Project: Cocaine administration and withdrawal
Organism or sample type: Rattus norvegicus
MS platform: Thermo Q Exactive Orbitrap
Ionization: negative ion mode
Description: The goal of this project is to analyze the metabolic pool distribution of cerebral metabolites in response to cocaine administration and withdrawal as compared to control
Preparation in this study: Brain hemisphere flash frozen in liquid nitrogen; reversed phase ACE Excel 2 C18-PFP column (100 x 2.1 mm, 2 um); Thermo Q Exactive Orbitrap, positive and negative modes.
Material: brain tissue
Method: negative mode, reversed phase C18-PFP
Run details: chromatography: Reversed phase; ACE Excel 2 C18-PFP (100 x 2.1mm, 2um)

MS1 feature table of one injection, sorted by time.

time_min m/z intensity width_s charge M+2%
0.61 942.8 1.6e4 2 - -
0.61 295.1 1.5e4 2 - -
0.61 985.9 1.4e4 3 - -
0.61 891.1 1.3e4 2 - -
0.61 853.9 1.2e4 2 - -
0.61 447.0 1.1e4 2 - -
0.61 173.1 1.0e4 5 - -
0.61 778.2 9.1e3 3 - -
0.61 524.7 8.1e3 2 - -
0.61 178.0 7.8e3 2 - -
0.61 187.1 7.2e3 3 - -
0.61 717.9 6.7e3 2 - -
0.62 515.9 3.8e4 2 - -
0.62 666.9 3.5e4 4 - -
0.62 193.1 3.5e4 2 - -
0.62 927.9 3.5e4 3 - -
0.62 836.0 3.4e4 2 - -
0.62 971.2 3.3e4 5 - -
0.62 483.9 3.2e4 2 - -
0.62 541.9 3.1e4 2 - -
0.62 787.4 2.9e4 3 - -
0.62 840.0 2.8e4 2 - -
0.62 477.9 2.7e4 4 - -
0.62 850.0 2.7e4 2 - -
0.62 689.0 2.4e4 2 - -
0.62 747.9 2.4e4 4 1 -
0.62 369.1 2.3e4 2 - -
0.62 930.0 2.3e4 4 - -
0.62 463.0 2.1e4 5 - -
0.62 724.9 1.9e4 1 - -
0.62 980.7 1.7e4 3 - -
0.62 176.0 1.6e4 1 - -
0.62 982.9 1.4e4 2 - -
0.62 807.8 1.4e4 3 - -
0.62 403.0 1.3e4 1 - -
0.62 814.9 8.5e3 2 - -
0.62 434.8 7.3e3 2 - -
0.62 789.0 2.9e4 2 - -
0.62 257.1 2.1e4 2 - -
0.62 533.9 1.1e4 2 - -
